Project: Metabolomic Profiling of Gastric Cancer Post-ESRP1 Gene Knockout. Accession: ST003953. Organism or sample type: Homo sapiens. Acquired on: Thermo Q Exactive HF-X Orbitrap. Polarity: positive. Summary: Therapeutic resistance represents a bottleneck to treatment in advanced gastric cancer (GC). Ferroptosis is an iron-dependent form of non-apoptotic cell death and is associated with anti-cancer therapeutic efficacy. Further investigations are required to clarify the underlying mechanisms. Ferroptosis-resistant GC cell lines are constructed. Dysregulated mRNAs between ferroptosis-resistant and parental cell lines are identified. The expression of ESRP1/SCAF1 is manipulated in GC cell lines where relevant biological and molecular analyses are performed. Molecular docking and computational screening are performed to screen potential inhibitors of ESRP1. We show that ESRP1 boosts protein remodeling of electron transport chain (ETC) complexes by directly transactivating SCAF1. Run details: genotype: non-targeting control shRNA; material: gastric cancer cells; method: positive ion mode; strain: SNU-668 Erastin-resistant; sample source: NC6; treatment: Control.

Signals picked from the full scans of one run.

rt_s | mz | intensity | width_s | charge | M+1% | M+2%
375 | 205.0856 | 7.2e6 | 3 | - | - | -
375 | 121.0284 | 5.3e6 | 3 | - | - | -
375 | 190.0495 | 3.8e6 | 3 | - | - | -
375 | 537.3378 | 3.7e6 | 3 | 1 | 40 | -
375 | 167.0336 | 3.5e6 | 3 | - | - | -
375 | 581.3642 | 3.2e6 | 3 | - | - | -
376 | 493.3121 | 6.7e6 | 2 | - | - | -
376 | 428.3805 | 6.1e6 | 7 | - | - | -
376 | 532.3824 | 5.2e6 | 3 | 1 | 32 | -
376 | 74.0605 | 2.6e6 | 39 | - | - | -
376 | 728.5199 | 1.7e6 | 13 | - | - | -
376 | 139.0388 | 1.3e6 | 2 | - | - | -
376 | 342.1669 | 1.1e6 | 4 | - | - | -
376 | 89.0713 | 1.1e6 | 12 | - | - | -
376 | 318.2395 | 1.1e7 | 4 | 1 | 17 | -
376 | 488.3568 | 4.1e6 | 3 | - | - | -
376 | 444.3308 | 2.4e6 | 3 | - | - | -
376 | 335.2185 | 2.2e6 | 4 | - | - | -
376 | 334.2135 | 2.1e6 | 5 | - | - | -
376 | 446.4190 | 1.5e6 | 2 | - | - | -
376 | 224.2004 | 1.3e6 | 4 | - | - | -
377 | 402.3932 | 7.5e6 | 4 | 1 | 20 | -
377 | 449.2863 | 5.6e6 | 3 | 1 | 36 | -
377 | 255.2427 | 2.9e6 | 2 | - | - | -
377 | 772.5834 | 1.8e6 | 18 | - | - | -
377 | 339.2886 | 1.2e6 | 7 | - | - | -
377 | 766.5297 | 1.2e6 | 2 | - | - | -
377 | 280.2545 | 9.2e5 | 4 | - | - | -
377 | 405.2600 | 4.4e6 | 3 | - | - | -
377 | 285.2974 | 2.8e6 | 23 | - | - | -
377 | 722.5035 | 2.1e6 | 3 | - | - | -
377 | 111.0078 | 1.6e6 | 3 | - | - | -
377 | 518.3228 | 1.6e6 | 4 | - | - | -
377 | 456.3236 | 1.3e6 | 6 | - | - | -
377 | 727.4582 | 1.1e6 | 2 | - | - | -
377 | 182.1537 | 9.1e5 | 2 | - | - | -
378 | 441.1875 | 6.3e6 | 3 | 1 | 22 | -
378 | 526.2916 | 4.0e6 | 4 | - | - | -
378 | 678.4771 | 2.6e6 | 4 | 1 | 48 | -
378 | 639.4064 | 2.4e6 | 2 | - | - | -
378 | 568.3382 | 2.0e6 | 4 | - | - | -
378 | 317.2102 | 1.9e6 | 6 | - | - | -
378 | 683.4319 | 1.7e6 | 4 | - | - | -
378 | 129.0182 | 1.7e6 | 4 | - | - | -
378 | 361.2327 | 1.5e6 | 3 | - | - | -
378 | 400.3048 | 1.1e6 | 2 | - | - | -
378 | 468.3075 | 4.1e6 | 4 | 1 | 31 | -
378 | 634.4511 | 3.7e6 | 3 | 1 | 40 | -
378 | 311.2573 | 1.7e6 | 4 | - | - | -
378 | 246.1388 | 1.6e6 | 20 | - | - | -
378 | 139.0025 | 1.5e6 | 3 | - | - | -
378 | 314.3411 | 1.4e6 | 4 | - | - | -
378 | 79.0421 | 1.2e6 | 3 | - | - | -
378 | 477.3779 | 9.3e5 | 4 | - | - | -
378 | 157.1222 | 8.2e5 | 5 | - | - | -
379 | 454.3878 | 2.9e6 | 4 | - | - | -
379 | 595.3804 | 2.5e6 | 3 | - | - | -
379 | 308.2943 | 1.7e6 | 13 | - | - | -
379 | 611.3542 | 1.1e6 | 2 | - | - | -
379 | 113.0598 | 1.1e6 | 8 | - | - | -
379 | 86.0878 | 8.1e5 | 4 | - | - | -
379 | 517.3699 | 8.6e6 | 3 | 1 | 21 | -
379 | 382.4398 | 7.6e6 | 4 | 1 | 29 | -
379 | 288.1985 | 6.7e6 | 5 | 1 | 16 | -
379 | 226.2163 | 5.3e6 | 5 | - | - | -
379 | 399.2706 | 5.3e6 | 3 | - | - | -
379 | 544.3390 | 5.1e6 | 4 | 1 | 33 | -
379 | 590.4250 | 4.2e6 | 4 | 1 | 40 | -
379 | 754.5366 | 3.5e6 | 10 | - | - | -
379 | 276.2315 | 3.1e6 | 4 | - | - | -
379 | 452.2761 | 3.0e6 | 4 | - | - | -
379 | 524.2737 | 3.0e6 | 4 | - | - | -
379 | 361.2727 | 2.9e6 | 4 | - | - | -
379 | 810.5938 | 1.7e6 | 14 | - | - | -
379 | 457.3119 | 1.6e6 | 4 | - | - | -
379 | 459.3281 | 1.5e6 | 4 | - | - | -
379 | 251.1612 | 1.4e6 | 2 | - | - | -
379 | 267.1560 | 1.2e6 | 2 | - | - | -
379 | 566.3203 | 1.2e6 | 3 | - | - | -
379 | 179.1037 | 1.2e6 | 2 | - | - | -
379 | 502.2920 | 1.0e7 | 3 | 1 | 29 | -
379 | 369.2600 | 8.7e6 | 4 | - | - | -
379 | 298.2734 | 8.3e6 | 4 | 1 | 19 | -
379 | 320.2552 | 7.9e6 | 3 | 1 | 20 | -
379 | 487.3591 | 5.8e6 | 4 | - | - | -
379 | 237.1454 | 5.4e6 | 4 | - | - | -
379 | 163.0723 | 4.3e6 | 4 | - | - | -
379 | 546.3986 | 4.3e6 | 3 | 1 | 39 | -
379 | 427.3021 | 4.2e6 | 4 | 1 | 26 | -
379 | 528.3071 | 3.0e6 | 3 | - | - | -
379 | 551.3545 | 2.8e6 | 3 | - | - | -
379 | 295.1871 | 1.8e6 | 8 | - | - | -
379 | 336.2294 | 1.2e6 | 3 | - | - | -
379 | 567.3269 | 1.2e6 | 2 | - | - | -
379 | 474.2580 | 1.1e6 | 3 | - | - | -
379 | 293.2834 | 1.0e6 | 10 | - | - | -
379 | 768.5508 | 1.0e6 | 9 | - | - | -
379 | 105.0425 | 9.2e5 | 12 | - | - | -
379 | 246.2293 | 8.6e5 | 7 | - | - | -
380 | 516.3045 | 4.7e6 | 4 | 1 | 35 | -
380 | 507.3284 | 4.4e6 | 3 | - | - | -
380 | 502.3724 | 3.3e6 | 4 | 1 | 32 | -
380 | 337.2729 | 2.8e6 | 7 | - | - | -
380 | 500.2739 | 1.9e6 | 5 | - | - | -
380 | 214.2162 | 1.6e6 | 4 | - | - | -
380 | 258.2422 | 1.3e6 | 3 | - | - | -
380 | 349.1825 | 1.2e6 | 10 | - | - | -
380 | 768.5879 | 1.2e6 | 11 | - | - | -
380 | 729.5237 | 7.4e5 | 3 | - | - | -
380 | 478.2895 | 3.5e6 | 3 | - | - | -
380 | 214.1798 | 3.3e6 | 3 | - | - | -
380 | 463.3020 | 2.9e6 | 4 | - | - | -
380 | 458.3464 | 1.7e6 | 3 | - | - | -
380 | 558.2945 | 1.7e6 | 4 | - | - | -
380 | 331.1450 | 1.1e6 | 8 | - | - | -
380 | 570.3539 | 1.1e6 | 2 | - | - | -
381 | 542.3207 | 4.9e6 | 7 | 1 | 43 | -
381 | 532.2774 | 2.3e6 | 4 | - | - | -
381 | 759.5708 | 1.6e6 | 18 | - | - | -
381 | 200.1641 | 1.5e6 | 5 | - | - | -
381 | 514.4816 | 1.4e6 | 10 | - | - | -
381 | 644.4929 | 1.2e6 | 3 | - | - | -
381 | 137.0960 | 8.2e5 | 3 | - | - | -
381 | 352.2449 | 4.0e6 | 4 | - | - | -
381 | 531.2727 | 3.9e6 | 3 | - | - | -
381 | 368.2190 | 2.1e6 | 5 | - | - | -
381 | 155.1064 | 1.8e6 | 4 | - | - | -
381 | 387.2343 | 9.9e5 | 8 | - | - | -
382 | 252.2317 | 9.5e6 | 4 | 1 | 16 | -
382 | 456.4398 | 5.8e6 | 4 | 1 | 31 | -
382 | 170.1173 | 2.9e6 | 3 | - | - | -
382 | 282.2642 | 2.2e6 | 11 | - | - | -
382 | 600.4671 | 1.8e6 | 4 | - | - | -
382 | 153.0909 | 1.6e6 | 4 | - | - | -
382 | 328.3203 | 1.5e6 | 3 | - | - | -
382 | 294.2421 | 1.3e6 | 2 | - | - | -
382 | 305.1566 | 1.3e6 | 19 | - | - | -
382 | 144.1745 | 1.2e6 | 16 | - | - | -
382 | 227.2060 | 9.2e5 | 2 | - | - | -
382 | 188.1278 | 3.2e6 | 3 | - | - | -
382 | 558.4355 | 2.9e6 | 3 | - | - | -
382 | 504.3068 | 2.3e6 | 4 | - | - | -
382 | 235.2053 | 2.1e6 | 5 | - | - | -
382 | 556.4406 | 2.1e6 | 3 | - | - | -
382 | 194.1149 | 2.0e6 | 5 | - | - | -
382 | 363.2886 | 1.7e6 | 3 | - | - | -
382 | 248.2450 | 1.3e6 | 18 | - | - | -
382 | 412.0228 | 1.1e6 | 2 | - | - | -
382 | 410.0255 | 1.0e6 | 2 | - | - | -
382 | 127.1117 | 1.0e6 | 4 | - | - | -
382 | 129.1022 | 9.5e5 | 15 | - | - | -
383 | 808.5812 | 5.5e6 | 14 | 1 | 58 | -
383 | 81.0703 | 4.7e6 | 35 | - | - | -
383 | 340.2834 | 2.8e6 | 2 | - | - | -
383 | 512.4148 | 2.1e6 | 3 | - | - | -
383 | 353.2081 | 1.2e6 | 2 | - | - | -
383 | 733.5548 | 1.2e6 | 15 | - | - | -
383 | 87.3982 | 9.7e5 | 10 | - | - | -
383 | 362.2655 | 9.6e5 | 2 | - | - | -
383 | 500.4662 | 9.6e5 | 5 | - | - | -
383 | 303.0546 | 7.8e5 | 2 | - | - | -
383 | 337.2339 | 9.5e6 | 4 | 1 | 20 | -
383 | 261.2207 | 8.5e6 | 4 | 1 | 22 | -
383 | 243.2101 | 1.8e6 | 5 | - | - | -
383 | 453.3425 | 1.6e6 | 19 | - | - | -
383 | 276.1224 | 1.2e6 | 7 | - | - | -
383 | 482.3230 | 1.2e6 | 3 | - | - | -
383 | 113.1075 | 1.1e6 | 19 | - | - | -
383 | 825.5580 | 8.8e5 | 3 | - | - | -
383 | 89.0601 | 8.5e5 | 7 | - | - | -
384 | 245.1355 | 1.1e7 | 24 | - | - | -
384 | 468.3882 | 2.0e6 | 3 | - | - | -
384 | 614.4825 | 1.6e6 | 4 | - | - | -
384 | 530.3216 | 1.5e6 | 2 | - | - | -
384 | 755.5391 | 1.5e6 | 12 | - | - | -
384 | 472.4349 | 1.4e6 | 9 | - | - | -
384 | 465.3074 | 1.4e6 | 2 | - | - | -
384 | 84.0841 | 3.1e6 | 9 | - | - | -
384 | 546.3543 | 2.7e6 | 5 | 1 | 56 | -
384 | 570.4561 | 1.9e6 | 3 | - | - | -
384 | 436.2379 | 1.9e6 | 15 | - | - | -
384 | 273.1667 | 1.7e6 | 20 | - | - | -
384 | 282.2933 | 1.7e6 | 3 | - | - | -
384 | 564.5530 | 1.5e6 | 8 | - | - | -
384 | 261.1303 | 1.5e6 | 15 | - | - | -
384 | 249.1568 | 1.3e6 | 8 | - | - | -
384 | 269.2006 | 9.9e5 | 6 | - | - | -
384 | 88.1277 | 9.3e5 | 17 | - | - | -
385 | 240.2320 | 4.1e6 | 5 | 1 | 24 | -
385 | 429.3174 | 4.0e6 | 3 | - | - | -
385 | 758.5679 | 3.8e6 | 20 | - | - | -
385 | 516.2928 | 3.7e6 | 5 | 1 | 32 | -
385 | 371.1620 | 3.1e6 | 7 | - | - | -
385 | 282.2601 | 2.9e6 | 16 | - | - | -
385 | 508.3383 | 2.9e6 | 4 | - | - | -
385 | 267.1852 | 1.6e6 | 15 | - | - | -
385 | 528.4608 | 1.2e6 | 8 | - | - | -
385 | 199.1690 | 1.1e6 | 7 | - | - | -
385 | 70.5688 | 8.7e5 | 14 | - | - | -
385 | 284.2943 | 1.0e7 | 25 | - | - | -
385 | 788.6071 | 6.4e6 | 12 | 1 | 24 | -
385 | 84.0676 | 2.8e6 | 13 | - | - | -
385 | 526.4302 | 1.9e6 | 3 | - | - | -
385 | 824.5547 | 1.9e6 | 8 | - | - | -
385 | 352.3201 | 1.5e6 | 3 | - | - | -
385 | 217.1044 | 1.4e6 | 14 | - | - | -
385 | 457.2762 | 1.4e6 | 4 | - | - | -
385 | 417.2448 | 1.1e6 | 14 | - | - | -
385 | 151.0724 | 1.0e6 | 4 | - | - | -
385 | 105.0425 | 9.1e5 | 2 | - | - | -
385 | 427.3946 | 8.8e5 | 7 | - | - | -
386 | 339.2887 | 8.0e6 | 8 | 1 | 25 | -
386 | 237.2208 | 5.5e6 | 4 | - | - | -
386 | 454.2919 | 5.0e6 | 3 | - | - | -
386 | 780.5523 | 4.7e6 | 7 | 1 | 44 | -
386 | 385.2919 | 3.7e6 | 3 | - | - | -
386 | 524.2970 | 2.4e6 | 6 | - | - | -
386 | 363.2244 | 2.0e6 | 19 | - | - | -
386 | 476.2735 | 1.2e6 | 3 | - | - | -
386 | 87.3998 | 8.3e5 | 8 | - | - | -
386 | 502.2895 | 8.4e6 | 4 | 1 | 25 | -
386 | 407.2760 | 5.0e6 | 3 | 1 | 28 | -
386 | 281.1954 | 4.7e6 | 19 | - | - | -
386 | 528.4971 | 1.9e6 | 10 | - | - | -
386 | 518.2635 | 1.7e6 | 4 | - | - | -
386 | 402.3203 | 1.6e6 | 2 | - | - | -
386 | 157.1221 | 1.4e6 | 8 | - | - | -
387 | 484.4715 | 4.0e6 | 5 | 1 | 36 | -
387 | 200.1642 | 2.2e6 | 4 | - | - | -
387 | 341.2653 | 2.2e6 | 4 | - | - | -
387 | 482.4041 | 1.8e6 | 3 | - | - | -
387 | 223.1537 | 1.5e6 | 15 | - | - | -
387 | 744.5881 | 1.4e6 | 11 | - | - | -
387 | 393.2604 | 1.3e6 | 3 | - | - | -
387 | 462.2965 | 1.2e6 | 4 | - | - | -
387 | 533.5028 | 3.6e6 | 3 | 1 | 47 | -
387 | 443.3336 | 1.7e6 | 7 | - | - | -
387 | 111.1170 | 1.6e6 | 25 | - | - | -
387 | 784.5812 | 1.6e6 | 22 | - | - | -
387 | 105.0701 | 1.1e7 | 4 | - | - | -
387 | 121.1012 | 1.1e7 | 14 | - | - | -
387 | 175.1479 | 8.6e6 | 3 | - | - | -
387 | 107.0857 | 7.7e6 | 2 | - | - | -
387 | 123.1169 | 6.8e6 | 4 | - | - | -
387 | 184.0731 | 6.1e6 | 7 | - | - | -
387 | 238.2162 | 5.9e6 | 4 | - | - | -
387 | 133.1011 | 5.6e6 | 4 | - | - | -
387 | 179.1428 | 4.2e6 | 4 | - | - | -
387 | 179.1792 | 4.1e6 | 4 | - | - | -
387 | 168.1381 | 3.4e6 | 4 | - | - | -
387 | 221.1898 | 3.3e6 | 2 | - | - | -
387 | 262.2524 | 3.3e6 | 4 | - | - | -
387 | 137.1324 | 3.0e6 | 4 | - | - | -
387 | 195.1742 | 2.3e6 | 3 | - | - | -
387 | 140.1069 | 2.1e6 | 3 | - | - | -
387 | 589.5656 | 1.8e6 | 3 | - | - | -
387 | 83.0494 | 1.8e6 | 6 | - | - | -
387 | 136.0214 | 1.8e6 | 17 | - | - | -
387 | 340.2403 | 1.7e6 | 21 | - | - | -
387 | 706.6328 | 1.6e6 | 3 | - | - | -
387 | 79.0421 | 1.2e6 | 7 | - | - | -
387 | 399.3069 | 1.1e6 | 3 | - | - | -
388 | 118.0652 | 1.2e7 | 4 | - | - | -
388 | 128.1070 | 1.1e7 | 4 | - | - | -
388 | 224.2005 | 1.0e7 | 4 | 1 | 15 | -
388 | 161.1323 | 8.7e6 | 3 | - | - | -
388 | 397.2787 | 8.3e6 | 69 | 1 | 27 | -
388 | 196.1693 | 7.9e6 | 4 | - | - | -
388 | 163.1479 | 7.8e6 | 4 | - | - | -
388 | 189.1635 | 7.0e6 | 2 | - | - | -
388 | 147.1167 | 6.8e6 | 3 | - | - | -
388 | 165.1636 | 6.3e6 | 3 | - | - | -
388 | 302.2447 | 5.7e6 | 4 | - | - | -
388 | 97.0651 | 5.5e6 | 5 | - | - | -
388 | 182.1538 | 5.2e6 | 4 | - | - | -
388 | 193.1585 | 5.2e6 | 4 | - | - | -
388 | 93.0702 | 5.1e6 | 4 | - | - | -
388 | 181.1584 | 5.0e6 | 2 | - | - | -
388 | 207.1740 | 4.9e6 | 3 | - | - | -
388 | 70.0648 | 4.6e6 | 4 | - | - | -
388 | 219.2103 | 3.6e6 | 6 | - | - | -
388 | 154.1225 | 3.4e6 | 4 | - | - | -
388 | 151.1480 | 3.4e6 | 4 | - | - | -
388 | 203.1792 | 3.3e6 | 2 | - | - | -
388 | 125.0961 | 3.1e6 | 13 | - | - | -
388 | 165.1273 | 3.1e6 | 3 | - | - | -
388 | 79.0547 | 3.1e6 | 4 | - | - | -
388 | 283.2742 | 3.0e6 | 4 | - | - | -
388 | 70.0660 | 2.9e6 | 4 | - | - | -
388 | 151.1116 | 2.7e6 | 3 | - | - | -
388 | 137.0960 | 2.2e6 | 3 | - | - | -
388 | 97.1015 | 1.8e6 | 4 | - | - | -
388 | 106.0653 | 1.7e6 | 5 | - | - | -
388 | 427.3610 | 1.6e6 | 5 | - | - | -
388 | 303.0531 | 1.4e6 | 4 | - | - | -
388 | 123.0804 | 1.3e6 | 4 | - | - | -
388 | 589.4319 | 1.1e6 | 4 | - | - | -
388 | 455.3356 | 1.1e6 | 2 | - | - | -
388 | 191.1210 | 1.0e6 | 9 | - | - | -
388 | 479.3332 | 8.3e6 | 6 | 1 | 34 | -
388 | 439.3409 | 3.8e6 | 4 | - | - | -
388 | 718.5725 | 2.9e6 | 7 | - | - | -
388 | 298.2221 | 2.4e6 | 3 | - | - | -
388 | 719.5767 | 2.2e6 | 2 | - | - | -
388 | 131.0855 | 2.0e6 | 5 | - | - | -
388 | 316.2301 | 1.6e6 | 5 | - | - | -
388 | 807.5709 | 1.6e6 | 3 | - | - | -
388 | 495.3083 | 1.4e6 | 5 | - | - | -
388 | 84.5078 | 1.3e6 | 9 | - | - | -
388 | 196.2058 | 1.3e6 | 3 | - | - | -
388 | 745.5545 | 1.2e6 | 4 | - | - | -
389 | 339.2370 | 9.6e6 | 54 | - | - | -
389 | 477.3180 | 5.1e6 | 4 | 1 | 36 | -
389 | 534.2946 | 2.8e6 | 4 | - | - | -
389 | 81.0533 | 2.5e6 | 14 | - | - | -
389 | 357.2671 | 2.5e6 | 7 | - | - | -
389 | 435.3938 | 1.8e6 | 2 | - | - | -
389 | 703.5731 | 1.6e6 | 20 | - | - | -
389 | 476.2530 | 1.4e6 | 2 | - | - | -
389 | 122.1046 | 1.3e6 | 6 | - | - | -
389 | 98.9191 | 1.1e6 | 14 | - | - | -
389 | 113.0599 | 9.5e5 | 4 | - | - | -
389 | 518.3211 | 1.1e7 | 4 | 1 | 23 | -
389 | 460.2796 | 1.1e7 | 3 | 1 | 27 | -
389 | 163.0724 | 9.2e6 | 3 | - | - | -
389 | 179.1037 | 4.0e6 | 3 | - | - | -
389 | 342.2995 | 3.7e6 | 2 | - | - | -
389 | 482.2605 | 1.9e6 | 3 | - | - | -
389 | 456.3234 | 1.3e6 | 6 | - | - | -
390 | 464.3125 | 1.1e7 | 3 | 1 | 30 | -
390 | 251.1609 | 5.2e6 | 3 | - | - | -
390 | 134.0712 | 4.9e6 | 23 | - | - | -
390 | 383.2755 | 4.8e6 | 3 | - | - | -
390 | 237.1456 | 4.3e6 | 4 | - | - | -
390 | 806.5675 | 3.4e6 | 5 | - | - | -
390 | 364.2813 | 2.5e6 | 4 | - | - | -
390 | 115.0948 | 2.5e6 | 29 | - | - | -
390 | 295.1873 | 2.2e6 | 3 | - | - | -
390 | 193.1194 | 2.2e6 | 3 | - | - | -
390 | 144.1746 | 1.8e6 | 5 | - | - | -
390 | 94.0654 | 1.5e6 | 30 | - | - | -
390 | 799.5424 | 1.4e6 | 3 | - | - | -
390 | 452.3684 | 8.2e5 | 4 | - | - | -
390 | 512.5025 | 6.0e6 | 4 | 1 | 46 | -
390 | 560.3103 | 5.2e6 | 5 | 1 | 31 | -
390 | 311.3130 | 5.0e6 | 22 | - | - | -
390 | 338.3408 | 3.5e6 | 15 | - | - | -
390 | 300.2892 | 3.4e6 | 3 | - | - | -
390 | 486.2944 | 3.0e6 | 2 | - | - | -
390 | 319.1511 | 2.0e6 | 20 | - | - | -
390 | 385.1775 | 1.9e6 | 6 | - | - | -
390 | 360.2560 | 1.9e6 | 3 | - | - | -
390 | 103.1250 | 1.8e6 | 21 | - | - | -
390 | 472.4353 | 1.2e6 | 3 | - | - | -
390 | 468.3072 | 1.0e6 | 4 | - | - | -
390 | 401.1516 | 1.0e6 | 3 | - | - | -
391 | 282.2215 | 1.1e7 | 2 | - | - | -
391 | 459.3071 | 3.1e6 | 3 | - | - | -
391 | 556.5289 | 2.7e6 | 3 | - | - | -
391 | 744.5513 | 2.0e6 | 12 | - | - | -
391 | 98.9844 | 1.6e6 | 20 | - | - | -
391 | 731.6038 | 1.4e6 | 7 | - | - | -
391 | 437.3246 | 1.1e6 | 2 | - | - | -
391 | 467.3314 | 1.1e6 | 3 | - | - | -
391 | 675.5420 | 8.9e6 | 6 | 1 | 44 | 15
391 | 535.5184 | 8.7e6 | 2 | 1 | 37 | -
391 | 326.3047 | 2.8e6 | 2 | - | - | -
391 | 435.3066 | 2.1e6 | 4 | - | - | -
391 | 103.0949 | 1.7e6 | 4 | - | - | -
391 | 702.5613 | 1.5e6 | 3 | - | - | -
392 | 297.2893 | 9.7e6 | 3 | - | - | -
392 | 316.3205 | 3.9e6 | 2 | - | - | -
392 | 329.1661 | 1.9e6 | 4 | - | - | -
392 | 228.1955 | 6.0e6 | 5 | - | - | -
392 | 97.1015 | 2.9e6 | 5 | - | - | -
393 | 109.1013 | 8.5e6 | 7 | - | - | -
393 | 70.8196 | 1.8e6 | 4 | - | - | -
393 | 80.1567 | 1.6e6 | 7 | - | - | -
393 | 222.5339 | 1.5e6 | 9 | - | - | -
393 | 70.5687 | 8.4e6 | 5 | - | - | -
393 | 107.0857 | 6.4e6 | 6 | - | - | -
393 | 177.1635 | 5.1e6 | 5 | - | - | -
393 | 100.0760 | 5.0e6 | 14 | - | - | -
393 | 701.5575 | 4.8e6 | 7 | - | - | -
393 | 191.1792 | 4.5e6 | 5 | - | - | -
393 | 111.0806 | 4.4e6 | 6 | - | - | -
393 | 581.3984 | 3.2e6 | 3 | - | - | -
393 | 264.2683 | 3.2e6 | 5 | - | - | -
393 | 408.3078 | 2.6e6 | 6 | - | - | -
393 | 303.0574 | 2.4e6 | 7 | - | - | -
393 | 735.5706 | 2.2e6 | 11 | - | - | -
393 | 70.8205 | 1.7e6 | 5 | - | - | -
394 | 135.1167 | 1.0e7 | 5 | - | - | -
394 | 704.5215 | 8.3e6 | 6 | 1 | 53 | -
394 | 149.1323 | 8.2e6 | 5 | - | - | -
394 | 70.5699 | 5.0e6 | 6 | - | - | -
394 | 167.1428 | 3.6e6 | 5 | - | - | -
394 | 240.2681 | 3.5e6 | 5 | - | - | -
394 | 195.1741 | 3.0e6 | 5 | - | - | -
394 | 452.3123 | 2.9e6 | 5 | - | - | -
